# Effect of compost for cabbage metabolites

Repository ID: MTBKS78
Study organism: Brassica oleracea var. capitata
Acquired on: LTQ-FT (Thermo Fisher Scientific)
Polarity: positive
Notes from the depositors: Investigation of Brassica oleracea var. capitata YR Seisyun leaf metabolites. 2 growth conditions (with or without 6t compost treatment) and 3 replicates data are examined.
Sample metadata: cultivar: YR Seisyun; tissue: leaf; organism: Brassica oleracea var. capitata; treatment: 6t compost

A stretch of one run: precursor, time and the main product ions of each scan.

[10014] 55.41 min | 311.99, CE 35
<peaks>
177.13[6]
204.05[20]
206.06[10]
246.09[60]
247.08[17]
248.04[31]
269.16[6]
269.97[54]
283.02[14]
284.05[100]
</peaks>

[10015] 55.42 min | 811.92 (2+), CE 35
<peaks>
680.02[17]
680.69[61]
722.77[13]
723.50[15]
736.77[100]
737.48[95]
788.96[15]
793.96[15]
1165.63[25]
1166.59[15]
</peaks>

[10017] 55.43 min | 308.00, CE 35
<peaks>
175.12[8]
202.05[29]
208.15[8]
209.15[9]
244.05[81]
245.05[14]
265.95[56]
279.99[100]
</peaks>

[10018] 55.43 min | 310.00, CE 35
<peaks>
177.06[5]
202.03[10]
203.96[18]
209.10[6]
244.15[27]
245.24[6]
246.07[58]
247.01[7]
267.92[53]
281.93[100]
</peaks>

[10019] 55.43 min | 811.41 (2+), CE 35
<peaks>
666.19[15]
680.09[68]
681.11[16]
736.32[72]
736.99[100]
788.21[27]
793.46[14]
801.79[12]
1164.50[21]
1165.56[20]
</peaks>

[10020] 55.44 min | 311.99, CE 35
<peaks>
203.99[21]
205.98[10]
210.09[6]
245.98[62]
247.03[13]
248.02[27]
249.06[5]
269.93[56]
283.12[11]
284.07[100]
</peaks>

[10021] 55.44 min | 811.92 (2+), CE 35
<peaks>
666.60[8]
680.21[33]
681.02[20]
722.85[7]
737.00[100]
737.93[11]
788.57[18]
1164.65[7]
1165.61[14]
1222.60[7]
</peaks>

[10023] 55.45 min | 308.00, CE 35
<peaks>
175.02[8]
202.10[30]
208.13[7]
209.19[8]
244.06[91]
245.11[14]
265.97[55]
280.08[100]
</peaks>

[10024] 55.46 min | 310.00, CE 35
<peaks>
202.00[8]
203.96[18]
208.22[5]
209.13[7]
244.05[32]
245.19[7]
246.08[49]
247.11[9]
267.99[52]
281.98[100]
</peaks>

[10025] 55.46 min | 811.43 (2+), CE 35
<peaks>
666.43[10]
679.78[22]
680.47[28]
722.63[13]
736.63[100]
737.43[11]
788.12[18]
1065.55[8]
1164.54[16]
1165.58[9]
</peaks>

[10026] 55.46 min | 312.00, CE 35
<peaks>
177.09[6]
204.00[17]
206.04[10]
211.18[7]
246.09[55]
247.06[15]
248.02[32]
269.88[61]
283.19[20]
284.03[100]
</peaks>

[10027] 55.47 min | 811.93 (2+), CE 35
<peaks>
666.28[9]
680.26[33]
681.08[19]
722.80[8]
723.58[7]
737.01[100]
738.03[8]
788.60[18]
794.07[7]
1165.55[14]
</peaks>

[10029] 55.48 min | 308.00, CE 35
<peaks>
174.95[8]
202.04[28]
208.10[8]
209.11[9]
244.07[85]
245.16[12]
265.91[52]
280.02[100]
</peaks>

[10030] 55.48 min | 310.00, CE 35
<peaks>
177.09[6]
202.02[9]
203.98[18]
209.07[6]
244.03[27]
245.19[6]
246.06[55]
247.13[9]
267.97[52]
282.01[100]
</peaks>

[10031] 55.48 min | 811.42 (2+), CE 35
<peaks>
666.34[14]
679.82[13]
680.49[47]
722.71[12]
728.16[13]
736.77[100]
737.51[31]
788.28[16]
793.78[12]
1165.50[16]
</peaks>

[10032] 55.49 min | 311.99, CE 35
<peaks>
204.00[23]
206.03[12]
210.18[8]
211.09[7]
246.08[69]
247.10[21]
248.07[32]
269.87[64]
283.16[17]
284.07[100]
</peaks>

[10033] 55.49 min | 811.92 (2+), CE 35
<peaks>
666.34[10]
680.49[56]
722.87[13]
736.78[100]
737.52[52]
788.59[28]
793.62[12]
802.22[10]
1164.52[9]
1165.56[22]
</peaks>

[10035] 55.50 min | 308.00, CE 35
<peaks>
175.07[9]
202.01[28]
208.07[6]
209.14[9]
244.06[85]
245.10[11]
265.97[51]
279.98[100]
</peaks>

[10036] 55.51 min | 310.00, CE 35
<peaks>
202.00[10]
204.11[14]
208.18[5]
209.13[5]
244.04[30]
245.03[7]
246.03[57]
247.12[6]
267.96[54]
281.96[100]
</peaks>

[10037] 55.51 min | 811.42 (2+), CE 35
<peaks>
666.17[12]
679.93[26]
680.62[33]
722.69[11]
736.72[100]
737.40[26]
788.59[13]
1164.52[11]
1165.59[18]
1222.62[6]
</peaks>

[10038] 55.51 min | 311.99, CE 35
<peaks>
176.98[8]
204.06[19]
206.00[11]
211.16[7]
246.07[58]
247.08[11]
248.14[30]
269.95[54]
283.06[6]
283.98[100]
</peaks>

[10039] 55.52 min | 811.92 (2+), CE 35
<peaks>
666.28[22]
680.18[33]
680.98[64]
723.18[18]
736.67[64]
737.33[100]
738.10[37]
788.83[31]
1165.64[19]
1166.63[16]
</peaks>

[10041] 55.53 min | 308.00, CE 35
<peaks>
175.01[9]
202.03[31]
208.09[7]
209.13[9]
244.06[87]
245.05[11]
265.94[54]
279.99[100]
</peaks>

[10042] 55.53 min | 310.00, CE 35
<peaks>
177.09[5]
202.03[10]
204.00[17]
209.13[6]
244.02[25]
245.20[7]
246.10[55]
247.19[10]
268.04[50]
281.98[100]
</peaks>

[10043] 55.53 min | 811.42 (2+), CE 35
<peaks>
665.80[12]
666.54[11]
680.10[70]
680.98[15]
722.66[18]
736.34[81]
737.04[100]
788.07[31]
1164.52[21]
1165.58[15]
</peaks>

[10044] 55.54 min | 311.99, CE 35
<peaks>
203.93[17]
206.08[7]
210.16[6]
245.30[6]
246.09[53]
247.06[16]
248.07[29]
269.98[51]
283.25[17]
284.04[100]
</peaks>

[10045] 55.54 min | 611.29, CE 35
<peaks>
195.11[13]
397.24[43]
398.24[88]
399.30[28]
437.21[11]
448.20[39]
449.23[100]
450.18[37]
578.17[28]
579.31[15]
</peaks>

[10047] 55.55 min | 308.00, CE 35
<peaks>
175.03[7]
180.13[4]
202.06[28]
208.07[8]
209.15[9]
244.03[90]
245.02[9]
265.89[58]
280.09[100]
</peaks>

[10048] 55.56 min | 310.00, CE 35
<peaks>
176.96[5]
202.10[9]
203.95[18]
209.06[6]
244.04[32]
245.21[7]
246.06[54]
247.13[10]
267.90[54]
282.04[100]
</peaks>

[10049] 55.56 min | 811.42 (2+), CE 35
<peaks>
666.54[12]
679.81[9]
680.44[45]
722.75[17]
736.75[100]
737.53[44]
788.38[24]
1164.45[10]
1165.57[22]
1222.61[9]
</peaks>

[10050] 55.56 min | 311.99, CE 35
<peaks>
177.10[6]
203.92[22]
206.04[9]
211.15[6]
246.01[59]
247.08[15]
248.01[34]
269.87[64]
283.25[18]
284.03[100]
</peaks>

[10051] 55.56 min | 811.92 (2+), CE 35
<peaks>
666.19[14]
680.22[44]
680.98[27]
722.87[11]
736.82[100]
737.50[54]
788.29[15]
789.01[14]
793.65[9]
1165.54[19]
</peaks>

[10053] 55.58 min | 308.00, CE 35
<peaks>
174.96[8]
202.10[29]
208.10[7]
209.15[9]
244.05[87]
245.06[11]
265.90[54]
280.04[100]
</peaks>

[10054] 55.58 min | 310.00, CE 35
<peaks>
177.04[7]
202.09[10]
203.99[19]
209.14[5]
244.08[29]
245.15[7]
246.08[64]
247.16[10]
267.99[54]
281.98[100]
</peaks>

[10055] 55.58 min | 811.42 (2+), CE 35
<peaks>
666.13[11]
680.12[48]
681.06[7]
723.11[9]
736.59[100]
737.43[15]
788.09[19]
793.19[7]
1164.51[16]
1165.53[12]
</peaks>

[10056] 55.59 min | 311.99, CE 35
<peaks>
176.94[5]
204.01[19]
206.08[8]
211.02[6]
245.98[60]
247.04[14]
248.07[29]
269.86[52]
283.10[8]
284.09[100]
</peaks>

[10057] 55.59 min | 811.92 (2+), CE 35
<peaks>
666.32[14]
680.27[49]
681.02[22]
722.83[13]
736.79[100]
737.51[50]
788.57[26]
794.09[9]
1164.67[9]
1165.61[18]
</peaks>

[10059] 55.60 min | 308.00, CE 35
<peaks>
175.11[8]
202.04[26]
208.08[7]
209.14[8]
244.04[79]
245.10[11]
265.94[49]
280.05[100]
</peaks>

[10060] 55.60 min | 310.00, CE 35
<peaks>
177.09[5]
201.96[8]
204.06[23]
209.07[6]
244.03[29]
245.25[8]
246.08[55]
247.18[7]
267.97[55]
282.01[100]
</peaks>

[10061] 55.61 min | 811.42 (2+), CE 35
<peaks>
666.08[11]
680.09[47]
681.05[12]
723.08[9]
736.61[100]
737.44[21]
788.13[17]
793.29[8]
1164.57[13]
1165.61[9]
</peaks>

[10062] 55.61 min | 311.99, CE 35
<peaks>
203.96[21]
206.03[9]
245.11[6]
246.11[59]
247.16[19]
248.10[28]
268.99[6]
269.99[46]
283.02[20]
284.03[100]
</peaks>

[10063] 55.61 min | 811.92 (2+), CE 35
<peaks>
666.90[11]
680.15[37]
680.79[34]
681.55[13]
723.54[13]
736.71[57]
737.44[100]
789.06[20]
1165.58[17]
1166.56[14]
</peaks>

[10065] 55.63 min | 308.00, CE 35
<peaks>
175.06[8]
202.05[27]
208.11[6]
209.15[9]
244.03[87]
245.13[12]
265.91[54]
280.05[100]
</peaks>

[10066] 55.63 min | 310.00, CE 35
<peaks>
177.08[5]
201.99[9]
203.94[19]
209.12[7]
244.02[29]
245.05[8]
246.08[57]
247.05[8]
267.89[53]
282.00[100]
</peaks>

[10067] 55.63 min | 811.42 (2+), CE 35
<peaks>
666.15[13]
679.78[18]
680.45[33]
722.73[11]
736.67[100]
737.55[16]
788.56[13]
1065.46[7]
1164.58[13]
1165.57[11]
</peaks>

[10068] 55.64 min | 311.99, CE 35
<peaks>
203.96[21]
206.07[9]
210.05[6]
246.10[63]
247.16[18]
248.10[29]
269.15[6]
269.99[56]
283.24[20]
284.02[100]
</peaks>

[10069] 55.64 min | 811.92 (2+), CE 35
<peaks>
666.23[12]
680.27[46]
681.05[20]
723.09[14]
736.85[100]
737.56[35]
788.36[15]
789.03[10]
793.68[11]
1165.59[19]
</peaks>

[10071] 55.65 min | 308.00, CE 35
<peaks>
174.97[11]
202.09[24]
208.09[8]
209.13[9]
244.05[80]
245.05[12]
265.98[57]
280.03[100]
</peaks>

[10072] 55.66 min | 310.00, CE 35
<peaks>
177.10[6]
202.10[8]
203.97[15]
209.09[5]
244.11[24]
245.20[5]
246.04[53]
247.12[7]
267.99[53]
281.94[100]
</peaks>

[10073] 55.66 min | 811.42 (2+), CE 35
<peaks>
666.55[14]
679.79[33]
680.53[50]
722.65[16]
736.34[69]
737.01[100]
788.17[23]
1065.45[8]
1164.52[19]
1165.53[19]
</peaks>

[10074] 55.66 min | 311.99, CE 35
<peaks>
177.02[6]
203.97[20]
206.09[11]
210.06[6]
246.06[61]
247.10[18]
248.06[30]
269.96[51]
283.02[11]
283.99[100]
</peaks>

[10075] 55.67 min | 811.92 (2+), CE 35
<peaks>
666.26[8]
680.27[36]
681.01[15]
722.76[8]
737.00[100]
737.96[7]
788.43[14]
789.09[7]
802.22[7]
1165.56[13]
</peaks>

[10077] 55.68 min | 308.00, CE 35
<peaks>
175.11[7]
202.02[27]
208.10[7]
209.19[8]
244.06[85]
245.14[12]
265.92[54]
280.01[100]
</peaks>

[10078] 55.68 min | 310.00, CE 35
<peaks>
177.12[4]
202.01[10]
203.94[15]
209.14[6]
244.11[24]
245.10[7]
246.06[47]
247.12[7]
267.92[46]
281.97[100]
</peaks>

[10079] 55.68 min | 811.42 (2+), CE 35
<peaks>
666.09[15]
679.76[22]
680.51[41]
722.76[15]
736.65[100]
737.48[23]
788.17[17]
793.28[9]
1164.53[13]
1165.58[12]
</peaks>

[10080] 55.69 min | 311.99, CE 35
<peaks>
177.10[8]
203.99[20]
206.06[8]
211.16[7]
246.02[66]
247.12[13]
248.10[31]
269.97[58]
283.16[12]
283.97[100]
</peaks>

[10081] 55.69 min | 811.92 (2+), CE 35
<peaks>
666.21[14]
680.28[49]
681.07[26]
723.12[19]
736.80[100]
737.55[53]
788.32[15]
789.04[11]
793.61[9]
1165.57[18]
</peaks>

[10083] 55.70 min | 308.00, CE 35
<peaks>
175.01[9]
202.00[26]
208.08[6]
209.07[7]
244.07[92]
245.06[11]
265.99[51]
280.04[100]
</peaks>

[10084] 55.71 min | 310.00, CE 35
<peaks>
202.01[8]
204.06[17]
208.03[5]
209.07[6]
244.00[27]
245.20[8]
246.08[51]
247.13[7]
267.90[49]
281.97[100]
</peaks>

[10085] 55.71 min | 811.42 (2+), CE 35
<peaks>
666.14[11]
680.21[53]
680.91[14]
722.89[19]
736.71[100]
737.47[31]
788.30[17]
793.64[12]
1164.48[9]
1165.56[14]
</peaks>

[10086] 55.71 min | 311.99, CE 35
<peaks>
204.00[20]
205.99[9]
210.12[8]
211.20[7]
246.12[61]
247.09[19]
248.07[33]
269.89[64]
283.07[20]
283.98[100]
</peaks>

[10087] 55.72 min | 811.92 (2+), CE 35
<peaks>
666.58[9]
680.24[31]
681.06[17]
723.03[12]
736.98[100]
737.95[9]
788.35[14]
789.08[10]
793.77[7]
1165.61[13]
</peaks>

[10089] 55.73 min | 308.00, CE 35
<peaks>
174.97[10]
202.06[30]
208.18[7]
209.18[9]
244.06[83]
245.14[11]
265.98[58]
280.00[100]
</peaks>

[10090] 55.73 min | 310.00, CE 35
<peaks>
201.95[10]
204.02[18]
208.13[5]
209.15[5]
244.07[27]
245.16[8]
246.09[58]
247.11[9]
267.93[58]
281.97[100]
</peaks>

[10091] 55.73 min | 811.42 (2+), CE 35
<peaks>
666.35[9]
680.24[59]
722.94[16]
736.49[44]
737.13[100]
788.49[20]
794.21[10]
1164.45[10]
1165.56[28]
1222.51[7]
</peaks>

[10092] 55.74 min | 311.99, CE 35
<peaks>
177.12[5]
204.01[18]
206.01[9]
210.04[5]
211.14[6]
245.98[60]
247.05[13]
248.07[29]
269.88[58]
284.01[100]
</peaks>

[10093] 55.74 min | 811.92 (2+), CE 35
<peaks>
666.24[9]
680.26[34]
681.05[16]
723.14[10]
736.96[100]
737.93[10]
788.52[16]
793.74[6]
1164.55[6]
1165.60[13]
</peaks>

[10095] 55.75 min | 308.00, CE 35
<peaks>
174.93[8]
202.04[25]
208.08[6]
209.16[10]
244.08[83]
245.08[11]
265.93[50]
280.03[100]
</peaks>

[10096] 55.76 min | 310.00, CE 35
<peaks>
176.97[6]
202.06[6]
204.07[17]
208.17[5]
244.05[28]
245.10[7]
246.09[60]
247.14[9]
267.97[54]
281.99[100]
</peaks>

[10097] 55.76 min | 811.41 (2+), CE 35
<peaks>
680.12[46]
680.99[8]
722.44[7]
723.14[7]
736.64[100]
737.49[13]
788.17[20]
1065.56[7]
1164.53[17]
1165.57[10]
</peaks>

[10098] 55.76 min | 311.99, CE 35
<peaks>
177.02[7]
203.94[18]
206.01[10]
210.08[6]
246.03[60]
247.03[16]
248.05[35]
269.89[63]
283.16[19]
284.06[100]
</peaks>

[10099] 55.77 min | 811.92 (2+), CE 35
<peaks>
666.12[16]
680.26[63]
681.03[30]
722.79[14]
736.73[100]
737.48[84]
788.34[14]
789.03[22]
1165.62[27]
1166.58[12]
</peaks>

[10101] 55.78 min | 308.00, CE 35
<peaks>
175.01[7]
202.04[28]
208.11[7]
209.07[7]
244.03[82]
245.05[10]
266.01[50]
279.97[100]
</peaks>

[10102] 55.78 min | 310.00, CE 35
<peaks>
176.94[6]
202.07[7]
203.99[21]
209.24[5]
244.02[26]
245.17[5]
246.07[56]
247.09[8]
267.95[52]
282.02[100]
</peaks>

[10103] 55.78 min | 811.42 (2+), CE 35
<peaks>
666.59[10]
680.14[52]
680.98[14]
723.05[14]
736.69[100]
737.45[26]
788.22[17]
1164.55[12]
1165.55[17]
1222.51[7]
</peaks>

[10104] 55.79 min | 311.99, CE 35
<peaks>
203.97[21]
206.03[10]
210.00[6]
211.11[8]
246.01[68]
247.08[16]
248.12[32]
269.91[57]
283.20[13]
284.07[100]
</peaks>

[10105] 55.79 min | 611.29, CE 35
<peaks>
195.09[13]
366.22[12]
397.24[41]
398.24[90]
399.31[21]
437.20[14]
448.26[48]
449.25[100]
450.18[29]
578.34[21]
</peaks>

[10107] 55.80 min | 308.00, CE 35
<peaks>
175.01[8]
201.97[27]
208.08[9]
209.05[8]
244.02[92]
245.05[11]
265.89[50]
280.08[100]
</peaks>

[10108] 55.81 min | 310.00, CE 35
<peaks>
177.00[5]
202.06[9]
204.04[20]
209.10[7]
244.04[28]
245.17[8]
246.11[53]
247.09[8]
267.95[53]
282.01[100]
</peaks>

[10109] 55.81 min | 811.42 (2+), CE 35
<peaks>
666.56[13]
680.16[47]
681.04[14]
722.74[14]
736.71[100]
737.48[30]
788.23[18]
788.93[8]
1164.51[15]
1165.56[18]
</peaks>

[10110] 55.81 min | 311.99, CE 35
<peaks>
177.08[7]
203.97[16]
206.05[8]
210.16[5]
245.99[53]
247.05[12]
248.04[26]
249.12[5]
270.04[48]
284.00[100]
</peaks>

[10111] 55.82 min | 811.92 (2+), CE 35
<peaks>
666.62[10]
680.34[37]
681.07[11]
722.85[9]
737.00[100]
788.59[19]
794.11[6]
1066.56[6]
1165.56[14]
1222.60[6]
</peaks>

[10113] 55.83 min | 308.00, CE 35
<peaks>
175.11[8]
202.02[32]
208.09[8]
209.13[9]
244.08[92]
245.06[13]
265.97[56]
279.99[100]
</peaks>

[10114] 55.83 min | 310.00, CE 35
<peaks>
177.06[6]
202.02[10]
203.94[17]
209.10[6]
244.09[26]
245.14[6]
246.08[59]
247.13[7]
267.98[56]
281.97[100]
</peaks>

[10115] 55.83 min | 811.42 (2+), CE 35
<peaks>
666.30[7]
680.23[40]
680.85[13]
722.84[13]
736.92[100]
737.93[10]
788.51[16]
793.72[12]
1066.40[8]
1165.56[16]
</peaks>

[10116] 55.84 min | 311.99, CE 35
<peaks>
204.05[20]
206.06[12]
211.22[8]
245.35[6]
246.07[53]
247.07[14]
248.09[30]
269.93[64]
283.20[14]
284.05[100]
</peaks>

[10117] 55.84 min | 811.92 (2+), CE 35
<peaks>
666.51[13]
680.28[35]
681.03[16]
722.81[9]
736.99[100]
737.98[6]
788.56[20]
794.04[7]
1165.56[14]
1222.55[6]
</peaks>

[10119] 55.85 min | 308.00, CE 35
<peaks>
174.99[7]
180.21[4]
202.02[23]
208.08[9]
209.19[9]
244.07[87]
245.12[13]
266.04[53]
280.02[100]
</peaks>

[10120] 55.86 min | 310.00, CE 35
<peaks>
177.12[6]
201.98[11]
204.02[15]
209.12[6]
244.04[28]
245.02[6]
246.03[63]
247.13[8]
267.91[55]
282.02[100]
</peaks>

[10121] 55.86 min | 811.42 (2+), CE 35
<peaks>
666.52[10]
679.79[26]
680.51[36]
722.70[13]
736.62[100]
737.54[26]
787.94[10]
788.60[15]
1164.52[16]
1165.56[14]
</peaks>

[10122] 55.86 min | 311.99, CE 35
<peaks>
204.05[17]
206.03[8]
211.03[6]
246.04[55]
247.09[15]
248.04[29]
269.32[6]
269.96[54]
283.30[12]
284.02[100]
</peaks>

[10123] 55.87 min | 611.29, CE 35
<peaks>
195.12[13]
366.31[12]
397.31[45]
398.29[94]
399.27[14]
437.19[13]
448.18[44]
449.23[100]
450.26[18]
578.26[32]
</peaks>

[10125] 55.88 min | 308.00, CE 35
<peaks>
175.02[9]
180.05[5]
201.94[30]
208.16[7]
209.07[9]
244.03[92]
245.11[13]
265.94[57]
280.04[100]
</peaks>

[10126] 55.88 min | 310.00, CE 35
<peaks>
177.06[5]
202.01[8]
203.97[20]
209.13[7]
244.04[27]
245.03[5]
246.04[56]
247.07[8]
268.03[55]
282.09[100]
</peaks>

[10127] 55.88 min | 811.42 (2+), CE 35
<peaks>
666.27[14]
680.09[48]
680.87[15]
722.77[13]
736.71[100]
737.50[27]
788.22[14]
793.15[8]
1164.52[10]
1165.61[17]
</peaks>

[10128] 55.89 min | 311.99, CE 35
<peaks>
204.03[19]
206.08[8]
211.11[8]
246.06[59]
247.08[8]
248.06[29]
269.32[10]
269.94[55]
283.07[6]
284.02[100]
</peaks>

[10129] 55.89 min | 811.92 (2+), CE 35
<peaks>
680.23[37]
681.01[13]
722.84[9]
736.94[100]
737.94[8]
788.32[13]
789.05[8]
793.60[10]
1164.64[7]
1165.58[14]
</peaks>

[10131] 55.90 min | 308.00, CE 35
<peaks>
175.08[6]
202.02[26]
208.13[7]
209.11[7]
244.01[84]
245.08[10]
265.93[51]
280.07[100]
</peaks>

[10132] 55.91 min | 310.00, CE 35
<peaks>
202.02[10]
204.03[21]
209.08[6]
244.06[31]
245.29[13]
246.08[61]
247.07[7]
267.92[60]
281.34[10]
282.11[100]
</peaks>

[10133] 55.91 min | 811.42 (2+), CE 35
<peaks>
666.16[11]
680.09[37]
680.94[10]
722.63[8]
736.64[100]
737.50[14]
788.14[19]
793.28[7]
1164.49[11]
1165.57[11]
</peaks>
